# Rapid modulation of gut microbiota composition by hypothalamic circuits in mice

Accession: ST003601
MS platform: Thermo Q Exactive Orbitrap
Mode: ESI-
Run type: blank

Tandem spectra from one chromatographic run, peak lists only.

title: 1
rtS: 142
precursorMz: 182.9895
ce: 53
mz: [68.9958,112.9871]
intensity: [100.0,25.9]

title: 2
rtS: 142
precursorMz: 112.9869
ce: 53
mz: [68.9959,112.9872]
intensity: [100.0,4.2]

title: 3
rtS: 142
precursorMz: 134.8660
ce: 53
mz: [61.0805,63.9801,91.9918,92.0263,99.9272,127.8251,134.8668]
intensity: [8.3,7.2,14.4,41.0,35.3,8.3,100.0]

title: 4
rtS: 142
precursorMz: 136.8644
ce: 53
mz: [56.9609,65.9986,73.0885,91.9894,136.8642]
intensity: [20.2,34.9,21.6,33.4,100.0]

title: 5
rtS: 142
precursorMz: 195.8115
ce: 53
mz: [51.9069,61.9107,61.9884,91.9885,91.9935,110.0134,142.1731,160.8429]
intensity: [37.4,40.3,83.8,95.0,100.0,40.8,42.4,76.1]

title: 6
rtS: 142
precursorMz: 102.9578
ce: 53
mz: [52.4283,77.6840,91.9893,91.9944]
intensity: [35.0,39.3,100.0,67.7]

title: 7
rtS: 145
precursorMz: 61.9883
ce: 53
mz: [61.9884]
intensity: [100.0]

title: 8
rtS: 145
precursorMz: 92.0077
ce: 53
mz: [50.4222,61.4572,66.6634,85.4062]
intensity: [91.0,99.2,94.2,100.0]

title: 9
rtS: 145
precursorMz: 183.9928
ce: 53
mz: [68.9958,69.9992,112.9876,113.9905,137.9062,181.1077]
intensity: [100.0,50.7,6.8,18.8,4.4,4.0]

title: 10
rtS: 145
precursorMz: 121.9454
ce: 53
mz: [61.9884]
intensity: [100.0]

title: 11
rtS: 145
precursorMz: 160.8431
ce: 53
mz: [69.0278,91.9895,109.8677,123.8432,137.8378,160.8435]
intensity: [23.8,45.8,26.0,28.7,30.2,100.0]

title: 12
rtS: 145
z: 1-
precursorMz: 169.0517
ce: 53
mz: [57.9736,74.0239,79.9581,83.0143,85.0300,169.0525]
intensity: [47.0,48.0,49.6,100.0,65.2,72.0]

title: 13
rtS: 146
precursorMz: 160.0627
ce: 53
mz: [61.9882,65.9910,74.0250,91.9907,138.8396]
intensity: [54.4,33.7,41.9,100.0,44.9]

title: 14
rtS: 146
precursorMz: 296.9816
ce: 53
mz: [68.9962,71.9352,89.0413,110.9983,119.0521,183.0140]
intensity: [100.0,28.9,27.2,30.4,43.2,38.3]

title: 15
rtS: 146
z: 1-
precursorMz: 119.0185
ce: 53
mz: [73.4777,85.1850,107.2995]
intensity: [100.0,83.9,86.1]

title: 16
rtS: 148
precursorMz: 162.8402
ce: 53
mz: [59.9086,61.9884,91.9917,127.0801,162.8407]
intensity: [5.0,100.0,6.7,5.4,18.5]

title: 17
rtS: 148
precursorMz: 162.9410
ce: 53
mz: [61.9883,81.2228,91.2467,110.3417]
intensity: [100.0,4.6,5.7,4.6]

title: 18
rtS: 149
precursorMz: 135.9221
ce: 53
mz: [61.9883,65.0144,71.9278]
intensity: [100.0,6.6,6.5]

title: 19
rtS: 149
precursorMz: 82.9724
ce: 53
mz: [58.4124,58.5681,73.6418]
intensity: [100.0,78.3,88.4]

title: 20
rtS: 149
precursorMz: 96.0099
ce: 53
mz: [50.0034,68.0011,68.0143,91.9888,96.0100]
intensity: [56.8,14.9,100.0,17.7,21.7]

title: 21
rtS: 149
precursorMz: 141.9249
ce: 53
mz: [50.9193,61.9883,91.9896,92.0040,99.9268,109.9354,139.0049,141.9264]
intensity: [15.7,21.7,27.4,19.1,100.0,42.0,21.3,25.2]

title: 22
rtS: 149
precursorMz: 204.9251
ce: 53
mz: [61.9884,91.9886,92.0048,146.9357,151.0526]
intensity: [100.0,20.8,13.9,15.6,18.1]

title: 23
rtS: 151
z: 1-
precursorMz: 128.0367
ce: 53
mz: [58.9746,61.9759,83.8647,123.0108,128.0369]
intensity: [9.9,9.4,10.1,11.1,100.0]

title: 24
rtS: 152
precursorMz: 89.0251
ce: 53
mz: [55.2624,59.7722,74.7477,74.8292,79.3310,89.0251]
intensity: [8.1,9.5,8.7,8.5,8.4,100.0]

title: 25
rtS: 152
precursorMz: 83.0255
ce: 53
mz: [54.2645,63.4115,69.8192,83.0256]
intensity: [12.4,12.9,11.5,100.0]

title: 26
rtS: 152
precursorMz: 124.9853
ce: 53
mz: [50.7064,54.4147,58.7147,59.5574,61.9885,63.1816,91.9897,96.9614,103.7319]
intensity: [5.1,5.1,6.3,5.4,100.0,5.1,10.3,19.1,6.1]

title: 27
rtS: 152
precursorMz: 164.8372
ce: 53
mz: [61.9883,73.0618,97.0215,159.0457,164.8377]
intensity: [49.5,54.2,64.2,53.7,100.0]

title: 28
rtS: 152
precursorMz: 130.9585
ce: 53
mz: [72.0223,78.1014,91.9894,96.9637,97.9455]
intensity: [63.4,61.9,100.0,71.1,68.8]

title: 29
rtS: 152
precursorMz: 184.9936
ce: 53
mz: [55.9776,57.0853,68.9958,84.9125,91.9915,134.8886]
intensity: [16.1,18.1,100.0,21.3,31.1,21.5]

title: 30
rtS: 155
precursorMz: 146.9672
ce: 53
mz: [61.9884]
intensity: [100.0]

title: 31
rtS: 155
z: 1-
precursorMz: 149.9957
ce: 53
mz: [58.9802,76.9572,106.0058,149.9954]
intensity: [18.2,19.1,53.2,100.0]

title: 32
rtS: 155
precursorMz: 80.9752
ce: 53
mz: [58.8567,59.2145,64.3434,66.5708,69.8668]
intensity: [81.2,76.3,86.0,80.7,100.0]

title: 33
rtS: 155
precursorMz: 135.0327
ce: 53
mz: [65.0144,91.9892,92.0263,99.9268,135.0324]
intensity: [28.5,19.9,100.0,55.1,59.9]

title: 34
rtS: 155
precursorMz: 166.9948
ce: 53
mz: [68.9959,83.0351,91.9928,121.9359,141.9523]
intensity: [100.0,20.8,47.8,22.2,26.6]

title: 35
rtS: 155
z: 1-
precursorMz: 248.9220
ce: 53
mz: [61.9883,91.9896,91.9945,99.9267,173.0932]
intensity: [41.8,64.7,52.5,100.0,40.6]

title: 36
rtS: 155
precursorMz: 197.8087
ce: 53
mz: [56.2437,61.9883,62.4933,74.2370,131.4316,160.3199,160.8440,162.8406]
intensity: [33.8,100.0,37.3,38.5,43.2,47.3,36.9,79.5]

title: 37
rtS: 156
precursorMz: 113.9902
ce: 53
mz: [53.9141,60.9628,68.9958,69.9992,91.9932]
intensity: [37.8,35.5,82.3,100.0,52.7]

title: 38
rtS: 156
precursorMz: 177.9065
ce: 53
mz: [51.8095,55.2050,61.9884,70.6076,75.5815,77.4034,100.2569,100.3136,119.5709,119.7201,157.6253]
intensity: [14.4,15.7,100.0,15.5,16.3,17.5,16.6,18.3,16.5,16.5,20.0]

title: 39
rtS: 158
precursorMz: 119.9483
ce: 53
mz: [61.9883]
intensity: [100.0]

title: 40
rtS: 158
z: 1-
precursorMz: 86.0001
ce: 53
mz: [53.8876,54.0975,57.0980,61.1319,77.9015,86.0003]
intensity: [4.5,4.7,4.4,5.4,4.5,100.0]

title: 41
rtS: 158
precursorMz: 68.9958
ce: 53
mz: [57.3888,67.3108]
intensity: [90.1,100.0]

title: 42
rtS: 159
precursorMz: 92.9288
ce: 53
mz: [65.0146,65.9987,74.0621,88.9916,92.9287]
intensity: [100.0,19.4,21.6,21.5,89.2]

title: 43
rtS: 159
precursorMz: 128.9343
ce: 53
mz: [54.1398,54.3871,84.9437,111.1804]
intensity: [12.3,9.8,100.0,13.3]

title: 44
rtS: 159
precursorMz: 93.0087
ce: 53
mz: [65.0145,65.9986,93.0104]
intensity: [80.7,28.2,100.0]

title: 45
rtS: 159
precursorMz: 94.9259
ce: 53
mz: [76.9706,79.9578,87.8865,94.9259]
intensity: [29.5,41.0,24.5,100.0]

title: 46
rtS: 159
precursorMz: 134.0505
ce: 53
mz: [50.6037,51.1911,57.1761,59.1740,67.5187,70.4589,84.7031,100.3674,100.4376,107.0378,134.0498]
intensity: [13.4,16.8,12.7,13.3,17.7,13.5,12.6,16.1,16.1,17.5,100.0]

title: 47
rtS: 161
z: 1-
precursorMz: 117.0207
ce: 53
mz: [52.0394,56.8936,68.8817,69.9398,73.0296,86.9469,99.9269,117.0203]
intensity: [8.5,8.7,8.1,8.6,75.0,9.6,100.0,8.9]

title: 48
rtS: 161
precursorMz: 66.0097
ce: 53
mz: [54.5289,55.0273,66.0098]
intensity: [1.5,1.4,100.0]

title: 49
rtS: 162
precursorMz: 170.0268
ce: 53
mz: [57.9953,91.9923,134.0505,134.8671]
intensity: [20.7,48.7,100.0,26.1]

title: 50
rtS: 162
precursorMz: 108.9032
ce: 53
mz: [50.9620,62.6501,79.4679,88.0075,91.9914]
intensity: [63.2,58.8,61.8,64.3,100.0]

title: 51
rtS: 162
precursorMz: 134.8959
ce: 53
mz: [65.0146,66.0099,92.0265,92.8765,99.9272,134.8969]
intensity: [51.9,27.1,88.0,28.8,59.2,100.0]

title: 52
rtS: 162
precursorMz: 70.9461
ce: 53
mz: [53.9577,58.6630,64.3056,65.6398,66.4503]
intensity: [82.2,80.6,86.9,98.4,100.0]

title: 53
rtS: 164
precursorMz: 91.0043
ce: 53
mz: [68.1664,69.2777,74.1503]
intensity: [100.0,88.0,80.1]

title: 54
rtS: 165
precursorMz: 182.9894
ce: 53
mz: [68.9958,112.9871]
intensity: [100.0,26.0]

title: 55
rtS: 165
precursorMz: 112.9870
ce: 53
mz: [68.9958,112.9871]
intensity: [100.0,4.7]

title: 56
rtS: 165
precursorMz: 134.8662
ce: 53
mz: [65.0146,91.9894,92.0261,99.9268,118.0721,134.8667]
intensity: [13.5,9.6,19.1,18.1,5.6,100.0]

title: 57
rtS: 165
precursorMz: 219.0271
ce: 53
mz: [61.9883,68.9958,71.0374,91.9915,112.9870,134.0508]
intensity: [100.0,35.6,5.0,5.1,8.5,9.6]

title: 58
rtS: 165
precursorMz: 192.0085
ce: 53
mz: [61.9884,63.0011,69.9826,104.9091,120.9675,134.0508,177.8010]
intensity: [24.9,8.4,9.5,9.9,9.9,100.0,10.1]

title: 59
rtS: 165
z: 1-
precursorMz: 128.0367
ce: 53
mz: [53.9747,56.3667,60.4785,68.6228,83.4372,84.9437,117.5967]
intensity: [19.6,14.9,16.0,19.1,15.5,100.0,17.8]

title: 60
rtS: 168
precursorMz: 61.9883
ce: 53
mz: [61.9883]
intensity: [100.0]

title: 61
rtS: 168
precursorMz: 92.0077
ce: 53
mz: [57.1074,63.9926,70.3749,71.2801,85.1028,88.1656]
intensity: [79.2,84.2,89.5,90.5,79.5,100.0]

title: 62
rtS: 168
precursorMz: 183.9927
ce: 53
mz: [68.9959,69.9993,112.9871,113.9902]
intensity: [100.0,49.3,8.6,23.5]

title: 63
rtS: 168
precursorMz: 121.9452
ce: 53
mz: [61.9884,84.7324,88.5488,91.9894,93.5373,106.6467]
intensity: [100.0,4.9,4.1,5.3,4.3,4.1]

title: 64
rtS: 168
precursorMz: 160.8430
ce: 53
mz: [50.4323,75.8309,78.4111,91.9930,130.9464,141.6044,160.8437]
intensity: [20.2,20.4,23.7,40.0,27.1,28.3,100.0]

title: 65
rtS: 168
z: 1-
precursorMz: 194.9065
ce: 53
mz: [60.2918,87.7710,91.9920,119.3428]
intensity: [47.7,66.5,100.0,53.2]

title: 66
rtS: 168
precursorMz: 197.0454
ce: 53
mz: [61.9883,64.3795,69.5274,73.8573,91.9903,107.1635]
intensity: [100.0,5.2,4.4,5.7,7.3,5.2]

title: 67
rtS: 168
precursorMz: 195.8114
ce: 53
mz: [61.9885,91.9890,92.8950,112.9065,127.0336,160.8426]
intensity: [100.0,54.9,46.0,45.1,41.1,65.7]

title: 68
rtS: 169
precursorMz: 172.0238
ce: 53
mz: [53.4827,88.7081,97.1541,134.0511]
intensity: [19.6,21.9,21.9,100.0]

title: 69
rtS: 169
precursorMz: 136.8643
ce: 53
mz: [65.9986,91.9919,136.8642]
intensity: [28.1,29.1,100.0]

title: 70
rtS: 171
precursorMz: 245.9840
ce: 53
mz: [61.9883]
intensity: [100.0]

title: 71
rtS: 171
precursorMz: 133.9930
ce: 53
mz: [79.9579,80.9657,87.0412,133.9934]
intensity: [27.1,100.0,4.4,11.0]

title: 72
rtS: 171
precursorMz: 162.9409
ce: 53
mz: [61.9883,117.9242,160.0303]
intensity: [100.0,4.9,5.1]

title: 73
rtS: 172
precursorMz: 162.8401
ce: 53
mz: [61.9883,72.1021,91.9911,92.9837,131.0405,162.8409]
intensity: [100.0,5.1,6.2,4.6,4.9,18.1]

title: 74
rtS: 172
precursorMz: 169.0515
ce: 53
mz: [60.8988,83.0143,85.0305,107.0514]
intensity: [64.7,100.0,89.6,70.8]

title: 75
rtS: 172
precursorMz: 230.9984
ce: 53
mz: [67.9961,68.9960,91.9925,105.0263,114.0082]
intensity: [15.2,100.0,19.1,17.2,16.8]

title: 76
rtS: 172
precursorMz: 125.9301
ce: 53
mz: [59.0153,71.0290,94.7293,125.9303]
intensity: [43.0,47.1,56.6,100.0]

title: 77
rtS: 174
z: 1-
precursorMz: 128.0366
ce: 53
mz: [51.4176,56.2616,56.5062,63.0469,69.2875,72.7209,90.6741,97.6995,109.7678,128.0369]
intensity: [4.6,5.6,5.0,6.1,5.2,5.5,7.2,6.1,7.3,100.0]

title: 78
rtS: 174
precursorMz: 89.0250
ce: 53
mz: [66.8480,70.1351,84.0793,89.0251]
intensity: [9.6,7.9,9.8,100.0]

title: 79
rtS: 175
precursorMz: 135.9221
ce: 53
mz: [61.9883,81.9538,82.9616,91.9926]
intensity: [100.0,8.4,33.5,9.3]

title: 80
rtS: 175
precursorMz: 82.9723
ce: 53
mz: [52.4973,71.2314]
intensity: [100.0,83.6]

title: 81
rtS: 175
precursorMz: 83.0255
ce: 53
mz: [57.0529,57.1922,59.2197,66.0506,83.0257]
intensity: [10.0,9.7,10.2,8.8,100.0]

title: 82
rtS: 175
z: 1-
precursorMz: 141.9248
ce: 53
mz: [59.6126,61.6360,64.4719,73.8215,91.9902,99.9268,109.9353,121.5270]
intensity: [15.5,16.9,16.6,16.2,22.9,100.0,34.9,20.3]

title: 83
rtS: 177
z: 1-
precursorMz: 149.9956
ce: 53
mz: [59.2877,62.3834,65.0547,84.5701,91.2907,101.6422,103.6239,104.2546,106.0065,110.3574,118.6637,128.6141,145.4521,149.9958]
intensity: [16.4,16.7,17.5,17.2,16.6,21.8,17.1,17.5,53.7,20.8,19.8,18.0,18.5,100.0]

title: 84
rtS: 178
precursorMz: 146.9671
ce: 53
mz: [61.9883]
intensity: [100.0]

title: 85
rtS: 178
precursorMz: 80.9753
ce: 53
mz: [54.4111,55.0028,65.6524]
intensity: [94.0,84.1,100.0]

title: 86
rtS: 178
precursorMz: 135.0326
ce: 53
mz: [52.9856,63.0524,65.0148,66.0099,80.9659,92.0262,99.9268,135.0333]
intensity: [14.7,15.9,45.7,20.2,37.4,100.0,36.6,62.1]

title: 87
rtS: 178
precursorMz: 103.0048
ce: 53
mz: [59.0138,61.9881,76.9826,82.8655]
intensity: [100.0,24.9,17.6,21.2]

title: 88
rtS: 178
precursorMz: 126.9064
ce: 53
mz: [82.9466,91.9890,91.9942,126.9065]
intensity: [69.3,16.4,10.9,100.0]

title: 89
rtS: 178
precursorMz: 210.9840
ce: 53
mz: [58.5762,62.8651,64.5982,64.8221,66.3817,73.7824,78.8356,85.4338,91.9902,93.1115,100.9013,126.1824,154.7195,205.7064]
intensity: [59.3,66.2,60.7,72.5,59.7,61.3,68.3,68.7,100.0,60.8,62.4,61.8,85.0,68.4]

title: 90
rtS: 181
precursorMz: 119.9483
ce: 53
mz: [61.9883]
intensity: [100.0]

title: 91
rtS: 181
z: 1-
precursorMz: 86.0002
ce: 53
mz: [51.1937,55.6896,86.0002]
intensity: [4.9,5.2,100.0]
